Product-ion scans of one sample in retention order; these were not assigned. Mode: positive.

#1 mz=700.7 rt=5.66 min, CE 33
683.4:999 429.4:232 357.3:114 681.4:54 430.4:41

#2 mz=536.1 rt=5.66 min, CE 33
518.9:999 281.3:867 503.1:737 298.8:313 415.2:43 298.2:37

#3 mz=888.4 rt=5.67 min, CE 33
283.1:999 851.8:339 869.5:259 626.7:243 631.6:230 627.6:187 284.2:171 604.7:162 852.8:152 819.9:128 870.6:115 603.7:99 659.7:93 593.4:89

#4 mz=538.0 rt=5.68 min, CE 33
520.1:999 504.1:706 521.0:576 281.2:544 282.2:491 505.2:478 519.4:320 283.2:259 298.8:225 299.8:211 300.9:96 298.2:35

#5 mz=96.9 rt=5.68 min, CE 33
95.9:999 97.0:231

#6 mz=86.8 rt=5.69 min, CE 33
86.9:999 86.2:108

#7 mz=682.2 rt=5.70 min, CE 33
664.5:999 649.7:794 663.8:577 636.3:473 523.5:375 646.3:362 387.4:347 666.6:324 662.9:320 650.9:313 385.5:259 519.5:240 606.8:225 301.4:206

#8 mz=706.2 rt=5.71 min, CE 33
453.4:999 495.4:590 543.7:589 687.6:489 688.5:285 686.9:211 454.6:175 672.4:149 579.5:144 645.5:138 644.5:135 638.5:128 637.6:126 655.4:126

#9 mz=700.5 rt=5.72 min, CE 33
683.5:999 429.3:626 357.3:300 682.8:168 430.4:134 681.6:134 669.6:70 375.1:51 358.5:40 269.2:40 423.1:34 411.5:31

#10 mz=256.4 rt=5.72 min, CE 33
87.9:999 102.0:957 116.0:494 158.3:222 186.2:213 130.1:206 172.2:192 200.1:151 144.0:147 214.4:103 97.0:99 100.0:80 135.1:77 83.1:73

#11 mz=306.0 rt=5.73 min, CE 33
289.4:999 271.4:411 233.3:221 215.2:160 287.8:122 205.2:94 231.1:52 179.3:47 123.2:31 229.2:31 159.2:31 261.2:30

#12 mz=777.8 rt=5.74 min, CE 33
521.6:999 497.5:632 522.6:214 495.5:142 498.6:106 523.6:64 591.8:34

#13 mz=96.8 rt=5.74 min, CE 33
95.8:999 96.9:185

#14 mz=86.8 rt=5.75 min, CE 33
86.9:999 86.2:119

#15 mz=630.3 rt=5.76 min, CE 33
613.7:999 595.6:188 335.4:176 337.4:65 333.5:43 521.6:33

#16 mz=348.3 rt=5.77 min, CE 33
331.1:999

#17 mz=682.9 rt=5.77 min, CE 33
413.3:999 519.6:351 665.0:315 663.8:221 369.5:198 665.8:198 315.4:193 637.0:180 615.5:161 503.6:149 608.0:140 650.7:138 667.7:120 651.6:115

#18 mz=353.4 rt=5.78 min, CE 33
336.3:999 217.0:891 335.4:592 227.1:465 192.0:393 320.6:217 319.6:205 185.0:202 284.0:155 290.5:141 246.5:139 263.4:139 112.1:119 220.2:117

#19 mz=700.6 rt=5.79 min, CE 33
683.5:999 429.3:150 682.8:106 357.3:76 430.4:52 681.6:45

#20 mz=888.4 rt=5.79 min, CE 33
283.2:999 851.7:415 604.7:262 869.6:215 852.8:203 627.6:199 626.6:194 284.2:170 870.6:136 819.8:123 827.8:86 603.6:84 801.8:81 829.0:76

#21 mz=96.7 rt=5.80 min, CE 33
95.9:999 96.9:239

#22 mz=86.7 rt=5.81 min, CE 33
86.9:999 85.9:69

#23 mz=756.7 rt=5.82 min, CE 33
737.6:999 496.5:700 503.6:599 500.5:572 495.6:478 577.6:388 497.4:370 574.1:339 575.1:331 723.2:306 510.6:292 588.7:281 725.0:276 687.8:256

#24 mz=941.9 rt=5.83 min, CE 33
685.6:999 659.7:959 686.6:262 660.6:243 779.8:120 523.5:65 497.4:61 780.9:47 905.9:34

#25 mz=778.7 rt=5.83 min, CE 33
719.7:999 497.5:469 521.4:337 720.7:323 595.6:309 523.5:212 496.5:187 522.5:161 495.4:124 596.7:103 498.4:34

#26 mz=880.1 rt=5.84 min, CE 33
287.1:999 819.6:918 601.6:640 820.7:494 597.7:404 861.7:395 793.7:320 579.8:311 602.8:290 607.7:241 578.9:235 821.7:231 577.6:201 843.8:161

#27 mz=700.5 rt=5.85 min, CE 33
683.4:999 429.4:428 357.3:193 681.4:130 682.7:123 430.4:83 375.4:38 358.4:37 269.2:32

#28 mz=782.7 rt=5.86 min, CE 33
498.7:999 524.5:797 721.7:767 497.7:548 523.5:528 519.5:298 502.6:269 499.6:253 720.8:244 509.6:228 763.4:214 520.4:181 537.8:158 735.5:154

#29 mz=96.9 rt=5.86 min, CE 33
95.9:999 97.0:207

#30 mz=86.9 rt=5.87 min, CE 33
86.8:999 68.9:2

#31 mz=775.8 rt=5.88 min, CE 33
495.3:999 521.4:412 493.4:234 496.5:187 522.5:104 523.5:90

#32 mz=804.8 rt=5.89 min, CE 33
521.5:999 523.6:906 745.6:364 522.6:312 524.5:268 621.6:104 746.6:95 525.6:52 622.6:49

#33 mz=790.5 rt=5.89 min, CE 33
605.7:999 603.7:270 604.6:112 493.6:93 537.4:53 519.8:44 533.5:41 511.5:37 508.2:35 509.5:33

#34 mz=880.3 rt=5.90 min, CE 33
287.1:999 579.7:730 819.8:679 607.7:544 820.8:384 597.6:368 793.6:321 861.4:208 605.5:200 599.6:158 811.8:155 846.9:155 601.6:144 600.5:139

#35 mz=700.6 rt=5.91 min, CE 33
683.3:999 429.3:168 357.4:82 681.3:48

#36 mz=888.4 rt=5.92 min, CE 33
282.9:999 869.7:315 604.6:311 851.9:305 853.9:214 627.6:201 626.7:192 852.9:173 284.1:169 870.5:135 608.5:127 819.9:121 601.6:91 587.6:89

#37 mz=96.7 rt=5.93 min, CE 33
95.9:999 97.0:181

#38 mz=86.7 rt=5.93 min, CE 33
86.9:999 85.9:68

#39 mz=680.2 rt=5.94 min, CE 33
663.6:999 662.9:104

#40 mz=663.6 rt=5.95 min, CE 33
607.4:999 551.4:615 495.4:86 608.4:64 552.4:41

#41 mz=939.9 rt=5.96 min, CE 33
659.6:999 683.6:873 660.6:260 684.6:257 777.8:113 497.4:74 521.5:71 778.8:43 405.2:38

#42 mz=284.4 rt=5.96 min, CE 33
101.9:999 87.9:733 116.0:489 200.2:308 228.2:265 186.1:259 214.1:244 172.1:241 130.1:221 158.1:219 144.1:173 242.3:137 265.3:108 95.0:104

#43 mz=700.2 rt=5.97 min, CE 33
683.4:999 429.3:436 357.3:149 681.2:134 682.5:126 399.4:85 430.3:85 358.2:37 447.4:31

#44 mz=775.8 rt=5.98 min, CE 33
519.6:999 497.6:566 520.5:205 498.6:119 491.5:31

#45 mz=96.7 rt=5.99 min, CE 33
95.9:999 97.0:221

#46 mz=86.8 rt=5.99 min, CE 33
86.9:999

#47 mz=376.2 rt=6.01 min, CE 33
359.1:999

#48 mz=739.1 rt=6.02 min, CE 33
707.7:999 721.4:909 495.7:885 521.8:776 369.4:765 705.8:686 483.7:660 719.7:583 481.2:521 577.5:497 479.5:469 467.7:449 371.4:422 465.5:397

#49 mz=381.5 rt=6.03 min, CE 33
363.2:999 363.9:327 251.3:142 313.3:141 162.3:114 364.5:104 326.0:99 321.7:97 336.3:95 345.5:64 219.2:46 300.0:46 335.0:44 325.0:40

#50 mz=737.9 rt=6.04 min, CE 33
481.6:999 669.2:787 705.8:639 369.4:625 467.3:579 439.2:527 395.4:509 459.7:501 454.0:456 704.8:452 678.3:428 693.6:420 558.2:401 441.3:390

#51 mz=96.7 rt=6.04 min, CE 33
96.9:999 55.0:6

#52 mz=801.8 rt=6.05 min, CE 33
521.4:999 522.4:226

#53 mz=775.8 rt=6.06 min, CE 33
519.4:999 497.5:382 520.5:215 498.6:90

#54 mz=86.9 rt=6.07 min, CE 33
87.0:999 86.1:107

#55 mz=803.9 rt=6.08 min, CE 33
522.5:999 521.5:660 520.5:561 519.6:446 524.5:363 523.5:362 525.5:64

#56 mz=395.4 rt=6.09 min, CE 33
153.0:999 265.1:209 264.5:62

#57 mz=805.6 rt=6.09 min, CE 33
521.5:999 520.6:876 524.5:570 525.4:559 523.5:497 522.5:367 519.6:333 526.5:94

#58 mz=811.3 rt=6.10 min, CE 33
417.3:999

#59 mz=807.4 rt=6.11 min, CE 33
525.7:999 549.4:693 739.8:616 752.6:464 749.6:447 417.3:440 788.8:310 680.3:284 469.3:238 725.8:237 479.5:223 523.4:205 635.9:205 424.6:81

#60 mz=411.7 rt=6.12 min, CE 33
398.5:999 239.2:726 395.1:655 368.5:600 409.3:543 391.0:490 371.5:343 379.6:335 337.0:221 345.3:219 313.3:209 260.0:178 397.2:171 384.4:170

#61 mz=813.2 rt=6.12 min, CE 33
417.4:999 418.4:238

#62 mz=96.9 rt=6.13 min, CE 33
96.8:999 54.9:10 78.0:3

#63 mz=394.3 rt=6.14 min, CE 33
152.0:999 263.9:363 153.0:54

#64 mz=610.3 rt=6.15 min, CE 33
355.1:999 591.5:554 313.3:386 335.4:318 592.5:291 573.6:287 574.6:224 267.1:159 261.3:100 336.3:91 285.0:91 590.9:88 281.2:80 575.6:76

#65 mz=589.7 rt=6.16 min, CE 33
477.4:999 529.4:959 533.5:892 530.4:452 534.5:286 421.3:285 478.4:270 531.4:101 422.4:70 306.3:62 513.5:55 289.3:49 365.2:35 485.6:33

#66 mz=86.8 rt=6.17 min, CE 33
87.0:999 86.2:115

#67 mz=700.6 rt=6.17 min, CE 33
683.6:999 429.4:369 357.3:190 682.8:136 681.4:134 430.4:60 375.4:37 358.3:32

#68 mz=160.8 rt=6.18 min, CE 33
128.9:999 128.0:142 142.9:121 143.9:57 161.0:47

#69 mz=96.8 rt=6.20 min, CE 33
95.9:999 97.0:444

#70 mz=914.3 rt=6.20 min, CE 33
877.8:999 878.8:401 895.8:363 895.2:212 575.6:207 657.6:154 659.6:150 896.9:125 658.7:85 621.6:75 894.5:69 615.7:66 613.6:62 576.7:59

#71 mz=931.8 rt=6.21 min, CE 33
653.5:999 681.6:502 654.5:265 682.6:133 769.8:75 491.4:63 770.7:35 519.5:35

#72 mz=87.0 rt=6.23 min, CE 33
86.9:999 86.0:60

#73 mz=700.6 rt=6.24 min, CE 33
683.7:999 429.3:372 683.0:372 357.4:152 681.3:145 430.3:81 358.5:47

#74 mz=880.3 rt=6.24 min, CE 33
579.8:999 607.9:619 597.6:419 861.6:338 601.8:304 844.0:143 577.9:129 598.7:122 578.7:117 599.8:117 843.3:110 860.3:104 523.7:100 862.8:96

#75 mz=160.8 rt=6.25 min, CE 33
128.8:999 143.1:55 127.9:52 144.1:36

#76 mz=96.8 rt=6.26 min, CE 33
96.9:999 94.9:69

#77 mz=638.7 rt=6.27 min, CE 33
620.7:999 341.4:691 603.7:534 337.4:366 621.7:235 602.6:200 339.4:101 340.7:69 280.3:50 263.3:41

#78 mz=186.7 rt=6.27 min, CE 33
169.1:999 153.9:450 155.1:352 168.2:292 170.1:126 151.1:103 159.1:60 87.8:45 123.1:44 186.4:37 173.0:33 150.1:32 171.8:31

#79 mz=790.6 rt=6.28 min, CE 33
605.7:999 605.1:167 603.6:63 519.4:48

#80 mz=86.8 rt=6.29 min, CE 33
86.9:999 54.9:1 69.0:1

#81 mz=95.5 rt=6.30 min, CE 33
95.9:999 94.8:581

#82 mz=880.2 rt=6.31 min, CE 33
601.7:999 602.6:735 861.5:292 287.1:193 791.4:176 833.3:171 859.5:160 862.5:157 619.5:151 575.5:134 597.5:105 618.5:98 840.8:95 603.5:93

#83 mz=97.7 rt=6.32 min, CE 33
97.9:999 54.9:13 68.9:9 94.9:6

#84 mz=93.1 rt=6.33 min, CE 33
93.1:999 60.9:45 74.9:17 81.0:9 74.1:6

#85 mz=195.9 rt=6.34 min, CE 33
163.8:999 181.6:51

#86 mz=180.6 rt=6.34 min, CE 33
134.0:999 133.0:758 162.9:599 148.9:322 135.0:231 162.2:149 147.9:130 132.2:67 165.8:40 161.0:34

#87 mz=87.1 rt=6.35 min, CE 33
86.9:999 85.9:247

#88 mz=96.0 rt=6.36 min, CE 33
95.9:999 94.9:879

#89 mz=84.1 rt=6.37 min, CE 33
83.9:999 83.1:15

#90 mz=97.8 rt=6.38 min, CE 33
97.9:999 68.9:11 54.9:6

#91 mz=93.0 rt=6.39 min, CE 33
93.1:999 61.0:58 91.0:29 74.7:17 63.9:8 59.9:7 74.0:5

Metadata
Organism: Nicotiana tabacum
Run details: method: LC-MS positive ion mode, Thermo LTQ; strain: White Burley; material: leaf
Project: M-CMV infected Nicotiana tabacum
Accession: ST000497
